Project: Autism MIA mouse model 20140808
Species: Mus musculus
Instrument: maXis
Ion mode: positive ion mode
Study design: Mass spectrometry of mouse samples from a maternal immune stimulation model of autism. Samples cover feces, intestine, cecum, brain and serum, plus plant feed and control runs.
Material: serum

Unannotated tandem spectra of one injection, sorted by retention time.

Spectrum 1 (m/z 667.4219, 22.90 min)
    667.4229(100)
    665.4139(11)
    665.3523(9)
    665.1574(7)
    663.5839(8)
    662.5599(9)
    632.3859(8)
    631.4062(7)
    617.7355(7)
    602.8760(8)
    599.7457(11)
    582.8998(7)
    576.0645(9)
    570.9549(10)
    569.2267(8)
    568.8615(6)
    567.3780(7)
    557.7709(7)
    552.8182(6)
    528.7696(11)
    527.8418(7)
    514.7487(9)
    514.4871(7)
    504.7419(8)
    489.3241(9)
    472.3805(8)
    215.1411(8)
    168.1114(8)

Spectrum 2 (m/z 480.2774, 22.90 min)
    478.5181(21)
    478.2856(40)
    477.7890(100)
    477.2881(41)
    476.4387(20)
    467.8278(26)
    466.0704(19)
    462.2619(24)
    461.2450(23)
    454.8996(21)
    441.1205(17)
    435.8491(18)
    421.9307(22)
    418.8607(18)
    369.8645(22)
    354.9047(20)
    343.9301(18)
    304.0730(21)
    279.1616(20)
    256.8771(18)
    252.1379(22)
    249.0280(26)
    245.0806(17)
    226.9177(19)
    208.0662(21)
    168.8676(20)
    140.9593(26)
    135.0450(19)

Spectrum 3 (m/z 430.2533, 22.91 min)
    428.7052(72)
    427.1791(53)
    426.8545(64)
    412.2334(61)
    405.1545(57)
    398.2004(72)
    391.8612(67)
    388.9198(55)
    385.8776(54)
    371.2348(53)
    359.8980(83)
    358.4019(58)
    353.3530(89)
    351.1511(51)
    305.1523(64)
    305.1187(100)
    291.0974(59)
    265.1037(68)
    262.9164(57)
    255.9792(50)
    250.1904(50)
    235.1290(71)
    221.0995(54)
    180.1054(70)
    153.0670(67)
    145.0276(54)
    136.9279(64)
    116.0835(76)

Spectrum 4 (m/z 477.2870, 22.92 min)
    477.2885(100)
    475.2881(19)
    474.2751(9)
    468.0727(10)
    457.0479(8)
    456.2490(10)
    452.8871(10)
    452.2061(11)
    448.8423(8)
    448.7791(9)
    441.3123(8)
    420.7999(9)
    401.2374(8)
    400.8074(9)
    386.2642(8)
    380.7502(8)
    365.8028(9)
    361.2155(8)
    349.1613(9)
    344.8376(9)
    330.3812(11)
    322.8741(9)
    290.1718(10)
    289.1700(10)
    270.0704(9)
    248.0999(10)
    221.1467(10)
    147.1086(8)

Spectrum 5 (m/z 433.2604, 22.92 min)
    433.2579(100)
    430.2533(22)
    424.1922(13)
    423.1486(10)
    422.9073(15)
    414.8575(13)
    398.8263(10)
    387.0735(11)
    377.8367(11)
    369.3750(10)
    368.8821(9)
    365.4264(12)
    358.3566(9)
    350.2944(16)
    333.1991(12)
    326.2019(15)
    310.8964(11)
    296.8795(18)
    266.2217(10)
    265.0939(11)
    264.1203(15)
    236.8823(11)
    226.9475(13)
    195.0925(10)
    191.1235(13)
    171.0008(13)
    134.0854(11)
    117.0904(9)

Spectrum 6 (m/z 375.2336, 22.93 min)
    375.2389(100)
    373.1680(15)
    372.8877(25)
    354.8882(24)
    354.1943(17)
    353.6967(16)
    353.2006(21)
    352.8670(16)
    336.8705(19)
    334.0671(17)
    329.9115(21)
    324.1831(20)
    322.8741(15)
    321.8709(15)
    293.0410(18)
    290.8988(17)
    285.1434(21)
    272.8847(15)
    261.8791(15)
    244.8688(17)
    231.2634(16)
    229.0793(18)
    208.0594(20)
    205.1394(17)
    199.0339(18)
    194.9676(19)
    173.0455(19)
    150.0925(18)

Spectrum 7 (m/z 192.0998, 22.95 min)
    192.0972(100)
    180.9524(40)
    179.9240(31)
    170.9671(45)
    167.0406(51)
    159.1813(18)
    156.9638(39)
    152.9527(38)
    145.0994(34)
    144.0379(29)
    139.0043(28)
    138.9339(29)
    134.9421(19)
    127.9430(34)
    115.9892(43)
    111.9497(46)

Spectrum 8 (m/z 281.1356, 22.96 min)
    281.1370(100)
    269.9268(42)
    267.0856(26)
    266.3322(19)
    258.0161(22)
    257.9363(30)
    255.0638(17)
    251.9011(24)
    250.9237(28)
    241.0567(27)
    240.0020(22)
    238.1143(19)
    230.9945(31)
    223.9292(26)
    217.9237(28)
    216.9561(28)
    206.8891(28)
    203.0006(17)
    195.0982(26)
    177.9849(23)
    175.9032(31)
    164.8939(26)
    159.1210(26)
    156.0409(35)
    154.9400(29)
    154.1341(33)
    152.0625(32)
    64.0237(25)

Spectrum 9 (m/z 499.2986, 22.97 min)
    499.2980(100)
    497.3127(7)
    497.2507(8)
    496.3288(7)
    492.7603(7)
    425.8767(11)
    409.3110(7)
    397.2084(7)
    390.8969(8)
    390.8476(11)
    388.0166(10)
    380.1216(8)
    373.2945(7)
    372.9641(7)
    369.8525(7)
    365.0802(7)
    358.8081(11)
    339.8998(7)
    328.9908(7)
    322.8524(8)
    263.0966(8)
    252.0965(8)
    247.0891(7)
    236.0962(7)
    227.0851(8)
    213.1359(8)
    189.1503(9)
    147.1013(7)

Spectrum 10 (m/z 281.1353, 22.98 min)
    281.1360(100)
    279.2210(33)
    276.1527(32)
    270.9303(32)
    269.9264(33)
    268.1326(34)
    261.9110(33)
    260.9305(48)
    259.9229(40)
    258.0892(31)
    251.9102(35)
    240.0719(33)
    235.9513(44)
    222.0582(47)
    221.9181(40)
    214.9221(33)
    201.0417(30)
    198.9636(33)
    193.9553(36)
    175.0232(30)
    167.9694(31)
    159.9899(31)
    154.9868(32)
    151.9985(30)
    114.9442(32)
    105.0694(36)
    88.9905(35)
    61.9719(30)

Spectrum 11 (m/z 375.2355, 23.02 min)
    375.2345(100)
    373.2866(8)
    372.9041(11)
    355.8880(9)
    354.8854(7)
    354.2761(9)
    353.1803(9)
    347.8790(7)
    347.0191(8)
    346.8562(8)
    342.3786(7)
    339.6504(7)
    338.8627(7)
    330.1494(7)
    327.0927(8)
    324.1719(12)
    303.8505(7)
    299.9086(11)
    276.2616(7)
    273.8608(9)
    257.1029(10)
    217.0787(7)
    204.1009(9)
    198.9607(9)
    162.9384(7)
    161.1211(9)
    145.0177(10)
    133.0190(8)

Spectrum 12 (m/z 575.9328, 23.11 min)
    574.4277(45)
    572.4278(46)
    572.3215(49)
    565.4510(45)
    552.8173(45)
    551.8172(67)
    551.5183(51)
    543.8216(47)
    533.8425(54)
    529.7797(52)
    523.7192(59)
    523.3052(53)
    520.3254(46)
    500.8130(52)
    493.6787(46)
    491.3488(49)
    491.2738(54)
    452.2394(46)
    428.8322(52)
    428.2188(100)
    417.9043(78)
    398.8587(46)
    317.0265(63)
    247.1609(61)
    211.0876(52)
    202.1117(61)
    159.0832(60)
    131.0793(53)

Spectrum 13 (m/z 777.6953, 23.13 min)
    777.6982(100)
    775.4050(29)
    739.9454(28)
    732.6955(51)
    731.6822(77)
    729.4194(33)
    706.1767(37)
    702.7040(25)
    695.4120(40)
    605.7890(25)
    604.7873(25)
    577.7500(30)
    576.7515(32)
    488.8620(27)
    479.1679(28)
    478.8720(27)
    477.8717(29)
    414.8413(26)
    380.9636(32)
    353.1247(27)
    352.9790(37)
    351.9716(39)
    349.9558(31)
    348.9150(29)
    338.2377(26)
    337.2438(35)
    335.2420(25)
    290.9581(35)

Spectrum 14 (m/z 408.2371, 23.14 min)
    389.8639(53)
    388.9065(45)
    388.0326(54)
    380.8511(64)
    377.1774(53)
    365.8598(82)
    363.2439(64)
    358.9101(68)
    352.8894(47)
    342.3533(45)
    328.3819(69)
    327.8704(66)
    305.8333(60)
    293.1295(44)
    290.1413(51)
    286.0473(50)
    285.8523(58)
    279.1514(54)
    279.1082(47)
    265.0744(65)
    260.9981(54)
    246.8143(45)
    185.0354(51)
    173.1056(58)
    162.1173(100)
    161.0657(80)
    131.0656(64)
    51.0231(69)

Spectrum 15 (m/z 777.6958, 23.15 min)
    777.6992(100)
    761.2550(27)
    731.6953(56)
    719.6660(27)
    718.6472(49)
    711.4557(28)
    700.3748(33)
    670.8602(35)
    604.8583(28)
    604.7766(50)
    603.7927(27)
    577.3140(30)
    477.8838(27)
    460.8339(27)
    450.8488(30)
    426.2415(27)
    411.2438(30)
    380.9525(35)
    370.8584(27)
    322.9539(28)
    321.9344(31)
    309.9603(28)
    278.1850(31)
    275.1982(43)
    273.1766(41)
    184.0763(31)
    129.0977(30)
    101.0563(28)

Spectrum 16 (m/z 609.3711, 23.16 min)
    609.3657(100)
    607.3603(75)
    606.8797(30)
    606.3312(29)
    602.4546(30)
    588.2827(26)
    583.7483(19)
    578.8726(24)
    578.8199(19)
    578.3428(24)
    571.8232(28)
    564.3445(24)
    555.7801(33)
    537.8050(21)
    530.0859(34)
    529.8799(20)
    527.2284(22)
    519.7944(25)
    494.3721(29)
    494.2527(24)
    437.3853(33)
    429.8437(27)
    395.8459(34)
    300.2873(24)
    243.1134(20)
    222.0816(27)
    135.0031(24)
    131.0812(30)

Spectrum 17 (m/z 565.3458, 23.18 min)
    565.3535(75)
    563.3391(100)
    556.8072(29)
    551.2656(39)
    545.0134(35)
    543.7794(35)
    521.2849(29)
    518.2677(33)
    505.8044(46)
    505.0221(31)
    504.4503(36)
    496.3149(32)
    484.8159(40)
    481.2411(29)
    480.3212(46)
    433.2035(41)
    415.0835(29)
    413.6992(38)
    399.8318(38)
    390.3541(36)
    356.8893(27)
    329.0085(27)
    308.9214(29)
    239.0935(29)
    234.1659(38)
    224.1429(33)
    219.9385(36)
    212.0774(48)

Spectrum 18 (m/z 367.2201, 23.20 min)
    367.2172(100)
    365.1997(23)
    365.1259(13)
    359.8786(24)
    351.0426(23)
    348.8442(15)
    346.9193(18)
    337.9158(14)
    329.1821(19)
    328.9765(25)
    325.1072(13)
    321.8706(20)
    320.9509(16)
    320.9260(19)
    303.1579(26)
    301.3533(17)
    276.9033(13)
    274.0486(15)
    271.1136(14)
    252.2070(26)
    249.8442(20)
    226.9144(14)
    209.0883(14)
    191.1327(20)
    181.0859(16)
    179.9478(15)
    160.8991(12)
    111.0572(22)

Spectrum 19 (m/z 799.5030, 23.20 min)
    799.5048(100)
    797.4357(9)
    789.7670(15)
    779.0688(12)
    756.1404(17)
    752.3942(8)
    751.8925(15)
    750.7261(10)
    745.6352(6)
    743.6601(8)
    742.6952(20)
    729.8808(8)
    720.6115(14)
    716.6722(14)
    695.7682(14)
    664.7156(14)
    664.5464(16)
    653.0986(20)
    645.0438(7)
    636.3014(14)
    631.7951(11)
    629.6727(12)
    624.9713(10)
    533.9024(8)
    533.4338(7)
    524.3521(16)
    411.9019(6)
    366.2171(14)

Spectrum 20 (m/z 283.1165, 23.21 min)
    283.1188(100)
    281.0815(36)
    273.1671(31)
    272.9305(34)
    271.9262(36)
    270.9172(36)
    269.9297(32)
    257.9455(31)
    251.9134(42)
    247.2423(47)
    244.9340(34)
    234.9519(39)
    233.8924(38)
    232.9385(32)
    224.8940(42)
    223.1262(30)
    219.9152(31)
    219.1404(35)
    213.0692(36)
    211.0914(31)
    208.9359(37)
    195.9515(38)
    193.0425(44)
    188.9671(29)
    133.0970(28)
    110.9775(37)
    97.1119(42)
    45.9326(36)

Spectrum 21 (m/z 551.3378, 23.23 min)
    551.3419(100)
    537.3264(21)
    534.2381(25)
    529.3546(18)
    529.2950(27)
    521.3151(22)
    519.2877(18)
    517.8160(28)
    498.7686(18)
    494.9789(19)
    493.2904(17)
    483.9546(17)
    473.1281(18)
    439.8722(22)
    420.5061(32)
    407.3023(26)
    365.1298(17)
    352.8109(25)
    332.8506(18)
    315.1541(26)
    227.0553(20)
    225.0671(17)
    221.0668(19)
    195.1091(21)
    191.1300(29)
    181.0966(36)
    157.0234(20)
    131.0701(21)

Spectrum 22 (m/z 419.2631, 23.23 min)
    419.2628(100)
    397.7153(22)
    383.8371(22)
    381.8956(21)
    373.9481(19)
    359.8599(19)
    358.8761(27)
    350.8229(27)
    339.0610(25)
    328.8900(22)
    323.1849(23)
    321.2076(19)
    301.1464(25)
    295.9311(21)
    290.9071(21)
    276.9961(18)
    265.8551(29)
    257.0745(18)
    248.9430(19)
    227.1242(22)
    219.0639(18)
    215.1233(19)
    187.0940(19)
    180.1133(27)
    158.0842(26)
    151.0856(18)
    136.9301(19)
    108.0478(20)

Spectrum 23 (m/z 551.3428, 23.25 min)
    551.3405(100)
    536.3320(18)
    535.1537(23)
    529.8265(23)
    528.9893(24)
    515.8593(22)
    503.7954(19)
    485.8994(18)
    476.9728(17)
    473.4790(30)
    466.8221(30)
    434.2400(23)
    413.8703(21)
    406.8374(21)
    398.9071(23)
    392.4008(24)
    385.1710(26)
    372.9264(18)
    330.8840(19)
    267.0597(17)
    248.0813(19)
    235.1626(20)
    233.8837(28)
    213.1015(20)
    199.0986(29)
    161.9833(23)
    144.9342(22)
    133.0812(22)

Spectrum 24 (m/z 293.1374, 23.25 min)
    293.1387(100)
    282.9753(37)
    273.2760(32)
    272.8981(37)
    269.9236(90)
    269.0423(39)
    269.0129(35)
    260.9122(47)
    258.9209(49)
    257.9716(35)
    252.0401(34)
    251.0845(28)
    250.9364(39)
    248.1189(35)
    239.0727(41)
    234.9584(20)
    232.9176(33)
    225.9453(29)
    215.9381(28)
    212.9215(22)
    211.0282(36)
    210.9155(41)
    200.9660(40)
    195.0316(27)
    190.0459(51)
    176.0273(35)
    166.1372(33)
    132.9597(27)

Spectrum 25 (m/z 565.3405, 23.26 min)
    563.3350(100)
    562.8403(41)
    562.6422(52)
    562.3404(39)
    552.8137(41)
    547.4688(39)
    535.3055(48)
    525.8110(31)
    520.7847(45)
    519.2928(35)
    518.7582(30)
    503.0950(28)
    473.8123(53)
    471.0764(40)
    455.8375(46)
    432.2947(34)
    394.8309(28)
    379.8703(52)
    364.8568(44)
    359.9547(44)
    331.1626(34)
    317.2290(35)
    303.2484(39)
    257.2375(32)
    257.1354(29)
    213.9208(40)
    203.0913(40)
    134.9989(38)

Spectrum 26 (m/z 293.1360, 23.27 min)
    293.1396(100)
    291.1517(27)
    291.1280(22)
    274.9681(31)
    273.1806(20)
    272.9999(25)
    272.9276(12)
    271.8873(15)
    269.9138(30)
    263.9395(23)
    255.9315(30)
    252.9216(28)
    251.9075(21)
    250.8891(30)
    250.8513(20)
    240.9610(27)
    240.9147(22)
    233.8988(31)
    232.9297(18)
    226.9716(21)
    217.0001(29)
    214.9079(24)
    195.2343(35)
    194.9788(31)
    180.9524(29)
    156.1378(24)
    152.9848(28)
    105.0064(21)

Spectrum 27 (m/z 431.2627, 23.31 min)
    429.2318(83)
    419.2346(76)
    414.9422(58)
    412.8427(58)
    412.2328(70)
    397.8309(74)
    389.2357(64)
    389.2036(74)
    381.8449(65)
    378.8743(91)
    375.2033(85)
    373.1485(71)
    354.8679(64)
    350.8637(70)
    342.9015(71)
    342.8168(86)
    293.2076(62)
    291.8540(89)
    290.0563(77)
    277.8935(71)
    262.9160(82)
    254.9110(56)
    246.1554(83)
    228.8956(62)
    180.1052(70)
    177.1182(76)
    136.9300(100)
    133.0856(74)

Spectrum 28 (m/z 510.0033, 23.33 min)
    507.7877(38)
    507.3156(100)
    506.7959(29)
    485.2585(31)
    477.7884(31)
    476.8023(45)
    470.7646(29)
    469.1007(37)
    446.9395(35)
    444.9826(29)
    433.8289(29)
    429.8391(35)
    424.8347(42)
    420.8604(29)
    420.7421(29)
    393.9454(40)
    371.0540(29)
    365.9429(34)
    348.9479(32)
    335.0085(28)
    301.1805(29)
    263.1964(38)
    246.1427(31)
    233.0616(29)
    173.1054(38)
    161.1134(32)
    134.9986(39)
    133.0901(38)

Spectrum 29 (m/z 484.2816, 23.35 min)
    484.2827(100)
    481.2634(34)
    463.7544(29)
    462.8470(28)
    459.2222(28)
    448.2438(77)
    442.7918(41)
    440.1972(28)
    428.8651(29)
    410.8492(38)
    400.8388(51)
    399.3711(31)
    392.8531(28)
    389.8557(34)
    368.8894(30)
    367.1423(35)
    349.8848(43)
    345.1807(32)
    332.8721(32)
    331.1403(34)
    325.1573(34)
    303.1647(30)
    253.0666(37)
    247.1109(36)
    233.1782(28)
    212.1037(43)
    191.1272(34)
    177.1250(36)

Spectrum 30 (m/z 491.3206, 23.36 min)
    491.3165(100)
    429.8523(14)
    428.8550(13)
    421.1952(13)
    412.0753(15)
    406.8647(16)
    394.8400(13)
    385.2561(13)
    381.1962(16)
    380.8080(12)
    370.6635(13)
    368.8932(14)
    359.8559(14)
    350.8696(14)
    344.8446(15)
    337.8901(16)
    329.9003(14)
    329.8642(17)
    282.1459(16)
    261.1714(12)
    233.9684(14)
    221.0726(15)
    201.8714(13)
    189.0464(14)
    187.1156(16)
    171.0709(13)
    155.0635(13)
    139.0509(15)
